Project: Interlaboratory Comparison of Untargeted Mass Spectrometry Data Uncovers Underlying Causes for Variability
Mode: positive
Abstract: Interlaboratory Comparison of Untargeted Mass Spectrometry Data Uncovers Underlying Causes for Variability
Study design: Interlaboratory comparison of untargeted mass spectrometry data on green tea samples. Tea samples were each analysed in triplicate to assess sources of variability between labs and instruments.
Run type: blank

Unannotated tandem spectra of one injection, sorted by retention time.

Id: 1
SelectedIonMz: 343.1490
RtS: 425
masses: [240.232, 211.202, 254.247, 343.147, 241.231, 241.243, 222.970, 105.036, 297.290, 283.263, 329.251, 195.149, 145.030, 223.098, 327.238, 137.068, 171.099, 254.991, 303.056, 215.088, 240.989, 242.861, 265.122, 242.874, 262.868, 305.204, 111.044, 264.012, 302.250, 300.186, 261.902, 264.983, 95.083, 129.056, 329.173]
heights: [1000, 337, 193, 181, 148, 146, 137, 119, 108, 91, 83, 77, 73, 67, 63, 62, 60, 60, 59, 54, 53, 50, 48, 48, 47, 47, 46, 46, 46, 45, 44, 43, 42, 41, 40]

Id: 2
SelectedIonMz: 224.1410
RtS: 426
masses: [165.056, 93.070, 121.067, 166.058, 100.112, 101.953, 182.963, 79.055, 143.119, 102.926, 141.936, 91.055, 60.081, 152.074, 83.085, 109.100, 209.096, 94.079, 167.061, 149.021, 123.118, 122.070, 138.967, 95.088, 119.047, 121.099, 125.095, 191.193, 208.028, 207.030, 143.951, 58.065, 179.130, 183.030, 57.034, 95.081]
heights: [1000, 437, 320, 128, 117, 90, 84, 74, 70, 66, 59, 53, 52, 49, 41, 41, 40, 39, 38, 38, 37, 35, 33, 32, 31, 29, 28, 27, 26, 26, 25, 24, 22, 22, 21, 21]

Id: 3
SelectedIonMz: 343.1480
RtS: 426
masses: [240.233, 240.223, 303.054, 105.034, 130.037, 327.238, 260.107, 254.251, 267.066, 223.209, 222.975, 109.096, 173.062, 227.858, 241.249, 88.076, 260.866, 260.905, 241.234, 263.138, 187.025, 282.286, 303.035, 178.118, 283.114, 227.145, 238.901, 303.008, 197.018, 243.138, 297.182, 133.098]
heights: [1000, 308, 128, 119, 116, 97, 95, 94, 91, 86, 84, 74, 71, 68, 64, 59, 56, 54, 54, 52, 50, 50, 48, 48, 46, 45, 45, 41, 40, 40, 40, 38]

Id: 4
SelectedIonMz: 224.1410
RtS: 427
masses: [165.055, 121.066, 93.071, 166.060, 102.926, 79.053, 137.965, 100.112, 91.057, 99.968, 101.948, 141.939, 95.087, 138.975, 119.051, 97.947, 182.958, 143.121, 179.129, 137.098, 153.084, 59.066, 101.966, 149.019]
heights: [1000, 323, 189, 96, 88, 79, 61, 59, 55, 54, 46, 41, 39, 31, 27, 26, 23, 23, 21, 21, 21, 21, 21, 21]

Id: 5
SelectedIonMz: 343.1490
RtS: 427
masses: [240.231, 241.238, 211.204, 105.035, 260.876, 283.256, 297.308, 305.214, 268.080, 195.099, 325.224, 83.090, 202.869, 150.807, 76.994, 106.085, 121.102, 324.279, 303.044, 303.074, 153.022, 189.941, 205.009, 297.291, 137.056, 247.233, 326.229, 185.057, 222.983, 243.869, 267.029, 222.971]
heights: [1000, 353, 136, 107, 77, 74, 73, 73, 72, 57, 56, 47, 46, 44, 41, 41, 41, 39, 38, 36, 35, 35, 35, 34, 34, 34, 34, 34, 33, 33, 33, 32]

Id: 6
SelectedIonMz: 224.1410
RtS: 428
masses: [165.056, 93.071, 121.065, 166.056, 100.113, 102.926, 101.953, 182.963, 141.935, 137.965, 79.055, 91.054, 60.081, 119.049, 99.969, 136.930, 58.067, 94.074, 122.069, 163.141]
heights: [1000, 322, 224, 99, 82, 82, 72, 72, 53, 49, 44, 42, 41, 39, 37, 32, 31, 26, 24, 23]

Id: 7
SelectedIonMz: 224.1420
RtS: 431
masses: [165.056, 93.070, 121.066, 166.056, 79.055, 100.112, 101.951, 182.964, 91.056, 102.928, 137.963, 119.051, 99.970, 149.020, 166.067, 60.082, 138.970, 95.082, 207.033, 208.024, 103.055, 181.102, 167.060, 143.958, 144.147, 122.071, 94.073, 83.084, 209.028, 141.941, 119.089, 182.007, 58.062, 100.960, 127.113, 81.068]
heights: [1000, 348, 290, 103, 100, 91, 89, 67, 61, 60, 58, 55, 50, 47, 46, 45, 41, 40, 38, 35, 33, 33, 30, 30, 30, 28, 28, 26, 25, 24, 22, 22, 22, 21, 21, 20]

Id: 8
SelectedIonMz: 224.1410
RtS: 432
masses: [165.054, 93.071, 121.067, 166.061, 100.113, 182.963, 79.054, 119.046, 99.970, 137.965, 149.027, 83.086, 91.054, 101.952, 143.115, 60.081, 121.100, 102.926, 81.073, 119.057, 101.961, 94.073, 138.983, 180.175, 191.030]
heights: [1000, 299, 254, 102, 92, 61, 60, 52, 52, 51, 47, 46, 42, 40, 39, 32, 29, 29, 26, 25, 22, 22, 22, 21, 20]

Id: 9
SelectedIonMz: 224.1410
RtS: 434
masses: [165.056, 93.072, 121.065, 101.950, 79.054, 138.969, 166.062, 122.076, 137.968, 114.952, 91.054, 100.113, 149.026, 143.118, 141.938, 182.964, 58.066, 60.083, 207.032, 99.971, 121.097, 101.117]
heights: [1000, 302, 288, 108, 88, 80, 70, 65, 62, 53, 48, 45, 45, 41, 37, 32, 29, 28, 26, 24, 21, 20]

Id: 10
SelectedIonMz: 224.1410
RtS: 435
masses: [165.055, 93.072, 121.066, 166.061, 182.964, 100.115, 102.924, 79.055, 99.971, 60.082, 119.052, 109.102, 179.118, 138.970, 141.938, 101.951, 137.958, 58.066, 143.959, 138.979, 125.071, 143.122, 167.060, 144.896, 111.080, 209.009, 137.968, 114.946]
heights: [1000, 347, 259, 83, 75, 74, 70, 65, 58, 57, 52, 49, 42, 39, 36, 34, 30, 30, 25, 25, 24, 24, 24, 23, 23, 22, 21, 21]

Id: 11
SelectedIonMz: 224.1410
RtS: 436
masses: [165.055, 93.071, 121.065, 79.054, 100.113, 101.948, 182.959, 143.118, 166.056, 122.068, 60.082, 99.968, 143.955, 102.928, 138.972, 207.033, 94.076, 119.048, 101.965, 137.967, 95.085, 137.960, 58.064]
heights: [1000, 279, 255, 92, 87, 79, 64, 56, 54, 47, 42, 40, 37, 37, 31, 30, 30, 28, 28, 27, 26, 22, 21]

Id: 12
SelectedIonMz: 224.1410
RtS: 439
masses: [165.056, 93.070, 121.066, 101.951, 137.964, 102.926, 100.114, 143.117, 182.962, 95.082, 60.081, 83.086, 166.055, 119.051, 138.970, 99.969, 179.126, 141.935, 133.104, 79.052, 91.054, 145.954, 191.172, 143.963, 149.028, 79.059, 109.105, 123.115, 183.955, 58.065, 186.911, 117.064, 101.969, 190.100, 149.133]
heights: [1000, 372, 303, 115, 89, 78, 76, 75, 67, 67, 65, 63, 62, 62, 61, 50, 46, 44, 39, 39, 34, 31, 29, 28, 28, 25, 25, 24, 24, 24, 23, 22, 22, 20, 20]

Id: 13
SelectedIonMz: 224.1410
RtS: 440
masses: [165.055, 121.066, 93.071, 79.053, 166.057, 141.934, 138.971, 182.963, 119.049, 102.925, 101.948, 100.114, 137.966, 60.082, 94.076, 107.090, 149.014, 91.054, 125.093, 101.964, 122.071, 143.960, 149.027, 81.069, 99.969, 207.030]
heights: [1000, 340, 337, 114, 87, 81, 80, 75, 64, 60, 60, 55, 55, 47, 44, 38, 34, 32, 31, 31, 31, 27, 27, 26, 26, 21]

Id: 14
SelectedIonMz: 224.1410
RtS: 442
masses: [165.055, 121.067, 93.071, 101.952, 166.057, 79.053, 100.112, 102.925, 91.055, 182.964, 149.022, 183.962, 58.066, 119.051, 95.086, 137.963, 141.936, 143.123, 69.072, 107.085, 83.088, 138.974, 150.026, 99.969, 60.079]
heights: [1000, 382, 359, 163, 124, 111, 86, 63, 63, 60, 49, 41, 39, 38, 36, 28, 28, 27, 27, 26, 25, 23, 23, 22, 20]

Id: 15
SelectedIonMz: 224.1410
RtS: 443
masses: [165.056, 121.065, 93.072, 101.950, 99.973, 166.055, 79.056, 138.972, 137.962, 58.067, 60.080, 79.046, 100.111, 119.051, 83.087, 81.071, 102.924, 182.963, 179.127, 207.028, 136.039, 180.175, 143.118, 149.023, 150.025, 98.962, 107.083, 164.122, 77.036, 99.964, 91.056, 114.949, 124.850, 55.053, 105.079]
heights: [1000, 430, 235, 99, 81, 68, 61, 56, 51, 50, 48, 45, 45, 43, 43, 43, 37, 37, 36, 34, 32, 29, 29, 29, 28, 28, 27, 27, 25, 24, 22, 21, 20, 20, 20]

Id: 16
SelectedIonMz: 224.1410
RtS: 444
masses: [165.055, 121.066, 93.070, 166.059, 99.969, 94.075, 79.055, 101.951, 100.107, 182.962, 95.086, 165.093, 138.972, 102.924, 143.120, 141.936, 119.051, 183.965, 149.024, 120.054, 81.070, 100.117, 97.104, 113.060, 83.088, 101.963, 67.054, 91.055, 58.067, 121.097, 143.960, 137.962, 184.925, 93.035, 182.988, 149.132]
heights: [1000, 532, 331, 141, 108, 98, 85, 82, 64, 62, 55, 50, 49, 48, 45, 44, 36, 35, 34, 32, 30, 28, 28, 28, 26, 24, 24, 24, 23, 23, 23, 22, 22, 22, 21, 20]

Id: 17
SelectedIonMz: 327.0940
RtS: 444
masses: [245.879, 215.024, 153.074, 233.037, 229.105, 312.325, 228.095, 246.874, 251.047, 152.061, 185.033, 89.063, 235.207, 285.296, 285.148, 117.070, 135.088, 311.237, 154.077, 266.878, 230.103, 216.027, 294.318]
heights: [1000, 314, 312, 232, 226, 140, 133, 102, 91, 80, 76, 75, 63, 61, 54, 53, 53, 52, 51, 51, 50, 49, 48]

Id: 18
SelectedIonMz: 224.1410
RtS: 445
masses: [165.056, 121.065, 93.071, 166.058, 182.962, 79.055, 137.965, 102.925, 60.081, 99.969, 91.055, 119.048, 122.068, 141.936, 101.949, 100.114, 94.074, 99.082, 149.022, 83.086, 163.149, 138.975, 58.064, 85.099, 180.176, 207.029, 209.132]
heights: [1000, 311, 283, 112, 109, 90, 88, 82, 79, 71, 67, 54, 53, 49, 46, 46, 41, 34, 34, 30, 28, 25, 23, 23, 22, 22, 20]

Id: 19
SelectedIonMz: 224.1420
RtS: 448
masses: [165.056, 93.071, 121.066, 166.060, 79.054, 102.926, 101.951, 94.073, 100.112, 119.050, 99.970, 137.967, 60.081, 91.057, 177.057, 103.052, 138.968, 207.205, 208.039, 122.069]
heights: [1000, 265, 183, 138, 122, 77, 75, 65, 54, 48, 41, 39, 29, 27, 26, 24, 24, 23, 23, 22]

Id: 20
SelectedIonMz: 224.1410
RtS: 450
masses: [165.056, 93.071, 121.066, 166.062, 79.056, 100.113, 91.051, 99.969, 141.934, 102.927, 101.953, 207.031, 182.954, 137.964, 138.974, 182.967, 95.089, 109.109, 138.960, 144.142, 137.973, 105.033, 183.089, 166.085]
heights: [1000, 287, 268, 139, 122, 92, 53, 48, 46, 45, 45, 37, 36, 31, 30, 30, 29, 29, 28, 27, 25, 24, 23, 23]

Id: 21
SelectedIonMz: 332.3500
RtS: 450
masses: [252.882, 240.268, 91.055, 234.871, 241.273, 249.881, 58.065, 245.877]
heights: [1000, 639, 277, 174, 162, 60, 40, 38]

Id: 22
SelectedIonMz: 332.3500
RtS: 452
masses: [252.881, 240.268, 91.055, 234.872, 241.273, 249.882, 58.063, 250.881, 254.880, 253.875, 92.057]
heights: [1000, 581, 269, 206, 110, 70, 50, 44, 37, 36, 32]

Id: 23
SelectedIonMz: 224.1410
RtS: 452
masses: [165.055, 93.073, 121.064, 166.058, 79.055, 182.961, 93.066, 99.971, 100.114, 60.081, 143.960, 141.935, 102.926, 95.085, 183.964, 91.056, 139.965, 94.075, 101.948, 138.966, 138.975, 97.948, 166.962, 120.058, 58.066, 140.925, 165.109, 100.104, 135.117, 83.085, 97.102, 163.110]
heights: [1000, 276, 199, 129, 120, 100, 93, 69, 63, 49, 46, 44, 43, 34, 34, 33, 32, 32, 32, 30, 28, 27, 26, 26, 26, 25, 25, 22, 22, 22, 21, 20]

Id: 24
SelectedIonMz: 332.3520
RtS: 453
masses: [252.881, 240.269, 234.871, 91.054, 241.271, 249.877, 254.877, 293.210]
heights: [1000, 621, 201, 183, 76, 75, 48, 32]

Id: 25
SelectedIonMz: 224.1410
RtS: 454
masses: [165.055, 93.070, 121.066, 166.060, 100.116, 138.972, 101.950, 79.055, 99.971, 95.088, 58.065, 182.961, 135.114, 139.989, 119.050, 91.058, 137.967, 97.937, 114.947, 102.923, 83.086, 123.118, 149.024, 144.925, 211.014]
heights: [1000, 287, 245, 145, 59, 59, 56, 54, 50, 48, 47, 47, 36, 33, 32, 31, 30, 29, 26, 24, 23, 21, 21, 21, 20]

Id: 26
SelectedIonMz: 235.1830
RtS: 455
masses: [179.108, 195.931, 197.925, 154.904, 177.921, 180.111, 57.070, 123.046, 196.930, 156.902, 172.913, 179.918]
heights: [1000, 730, 218, 183, 146, 111, 93, 46, 45, 44, 38, 32]

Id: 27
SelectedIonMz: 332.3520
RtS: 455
masses: [252.880, 240.269, 234.872, 91.055, 241.271, 249.882, 254.881, 250.880, 253.876]
heights: [1000, 462, 207, 178, 156, 73, 53, 32, 24]

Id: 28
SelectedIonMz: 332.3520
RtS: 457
masses: [252.882, 240.271, 234.869, 91.056, 249.880, 254.877, 241.271, 195.935, 250.883, 245.882, 253.884, 255.090, 58.064, 235.870, 270.893]
heights: [1000, 467, 270, 233, 97, 66, 56, 56, 50, 47, 39, 32, 32, 31, 30]

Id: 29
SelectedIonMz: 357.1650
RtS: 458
masses: [236.856, 234.909, 218.934, 275.890, 136.936, 319.220, 269.245, 297.085, 143.147, 318.880, 343.241, 123.116, 175.045, 273.017, 216.862, 209.088, 278.026, 319.085, 316.204, 270.189, 277.896, 318.901, 316.933, 309.273, 347.716, 218.921, 85.098, 297.177, 352.230, 149.128, 253.134]
heights: [1000, 767, 418, 327, 302, 241, 232, 221, 188, 185, 176, 171, 162, 160, 157, 154, 151, 143, 140, 134, 126, 126, 124, 123, 112, 111, 106, 104, 101, 101, 98]

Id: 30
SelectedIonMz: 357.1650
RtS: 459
masses: [357.162, 275.901, 234.910, 110.026, 341.013, 105.032, 218.936, 236.864, 250.210, 218.854, 276.994, 111.048, 319.249, 149.129, 234.872, 240.069, 191.034, 278.889, 262.882, 81.070, 319.216, 204.089, 218.923, 260.899, 149.026, 180.895, 252.894]
heights: [1000, 617, 548, 292, 264, 258, 257, 243, 237, 227, 224, 217, 193, 193, 190, 176, 173, 173, 173, 166, 166, 166, 160, 156, 153, 153, 152]

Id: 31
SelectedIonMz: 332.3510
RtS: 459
masses: [252.883, 240.270, 234.872, 91.055, 241.272, 317.116, 249.863, 231.868, 250.883, 270.890, 249.876, 119.082, 105.072]
heights: [1000, 278, 178, 177, 73, 40, 30, 30, 27, 25, 23, 23, 20]

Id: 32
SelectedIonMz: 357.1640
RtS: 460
masses: [234.905, 234.872, 344.069, 236.860, 181.154, 109.107, 141.062, 218.934, 88.019, 216.906, 124.082, 136.937, 318.933, 236.987, 171.121, 334.204, 146.114, 269.257, 191.037, 195.093, 341.175, 251.126, 275.110, 252.922]
heights: [1000, 740, 540, 489, 397, 391, 368, 365, 364, 326, 314, 305, 264, 259, 255, 234, 226, 226, 217, 201, 201, 197, 197, 192]

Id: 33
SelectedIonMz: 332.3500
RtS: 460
masses: [252.882, 240.270, 234.870, 249.881, 91.055, 250.878, 241.275, 254.879, 154.899, 236.866]
heights: [1000, 466, 216, 127, 102, 84, 34, 29, 28, 26]

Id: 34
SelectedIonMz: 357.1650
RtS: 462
masses: [275.894, 234.874, 218.931, 204.965, 236.864, 289.209, 296.296, 342.018, 318.830, 247.856, 97.100, 234.912, 76.074, 248.165, 139.096, 217.122, 262.882, 170.972, 88.022, 200.929, 174.070, 251.175, 288.228, 80.025, 206.104, 118.090, 262.977, 319.228, 135.126]
heights: [1000, 960, 870, 740, 714, 545, 540, 495, 450, 435, 369, 340, 335, 335, 315, 280, 275, 265, 260, 260, 245, 245, 245, 240, 235, 230, 230, 225, 221]

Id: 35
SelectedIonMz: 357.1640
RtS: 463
masses: [234.871, 236.865, 234.910, 319.221, 339.337, 339.070, 318.013, 216.898, 277.903, 136.930, 344.207, 69.069, 318.876, 199.069, 236.940, 91.055, 81.072, 97.102, 229.152, 326.959, 346.110, 94.037, 296.290, 234.891, 316.919, 205.083, 209.079, 264.122, 268.225, 236.852, 281.047, 174.130, 95.051, 139.143]
heights: [1000, 890, 873, 745, 491, 480, 422, 395, 389, 347, 347, 326, 326, 315, 304, 299, 278, 277, 272, 262, 262, 256, 251, 248, 239, 235, 235, 230, 230, 226, 224, 213, 208, 208]

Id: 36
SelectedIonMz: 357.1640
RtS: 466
masses: [136.932, 234.906, 234.870, 236.877, 341.023, 248.995, 342.015, 341.036, 275.901, 345.108, 343.037, 236.864, 294.116, 276.993, 316.926, 138.931, 317.912, 319.221, 106.047, 165.125, 215.177, 237.114, 317.240, 98.982, 304.271, 74.093, 209.189, 296.334, 268.083, 105.030, 268.989]
heights: [1000, 907, 891, 673, 585, 582, 491, 460, 452, 380, 353, 353, 316, 278, 274, 259, 259, 259, 251, 247, 240, 236, 217, 205, 198, 190, 190, 190, 186, 182, 179]

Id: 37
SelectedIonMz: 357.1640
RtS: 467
masses: [234.909, 236.860, 234.871, 260.902, 191.114, 135.084, 268.300, 278.870, 119.088, 316.922, 328.895, 248.109, 323.198, 319.042, 298.902, 275.902, 146.060, 268.997, 320.232, 342.264, 179.139, 345.122, 200.172, 234.975, 259.872]
heights: [1000, 980, 805, 756, 623, 590, 577, 577, 532, 486, 486, 448, 448, 441, 433, 413, 403, 403, 403, 403, 387, 380, 327, 319, 311]

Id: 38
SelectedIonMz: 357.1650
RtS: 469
masses: [234.871, 236.859, 136.930, 234.915, 254.251, 229.104, 219.938, 275.897, 177.059, 205.100, 339.265, 234.897, 160.959, 237.083, 88.026, 260.900, 178.160, 317.208, 218.931, 346.107, 297.126, 297.238, 111.049, 136.955, 57.067, 142.946, 263.080, 319.047, 339.238]
heights: [1000, 596, 545, 522, 401, 366, 324, 315, 311, 307, 307, 256, 256, 239, 230, 217, 213, 213, 209, 209, 205, 200, 196, 192, 188, 183, 183, 183, 183]

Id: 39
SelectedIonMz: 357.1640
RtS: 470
masses: [234.911, 204.086, 218.930, 234.872, 296.294, 275.901, 341.028, 236.863, 88.075, 136.928, 83.088, 103.053, 278.045, 324.987, 342.215, 209.060, 339.176, 297.304, 192.051, 236.848, 55.054, 99.082, 318.829, 237.850, 252.881, 321.259, 276.901, 317.209, 341.256, 277.901, 220.952, 343.169]
heights: [1000, 717, 679, 656, 618, 569, 527, 491, 490, 390, 354, 340, 340, 335, 335, 307, 288, 250, 245, 240, 236, 236, 231, 222, 222, 222, 212, 208, 198, 197, 193, 193]

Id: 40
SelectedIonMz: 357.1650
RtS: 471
masses: [234.871, 234.911, 277.892, 238.875, 236.854, 275.892, 236.869, 316.914, 136.932, 296.290, 340.858, 302.252, 204.086, 218.927, 219.937, 216.902, 119.094, 199.127, 338.283, 163.151, 297.302, 119.084, 88.023, 225.147, 318.935, 200.036, 207.064, 261.109, 211.107, 218.916, 316.902]
heights: [1000, 806, 786, 541, 532, 522, 444, 420, 407, 403, 395, 362, 354, 344, 305, 296, 293, 285, 277, 277, 268, 252, 236, 232, 224, 220, 203, 199, 183, 179, 176]
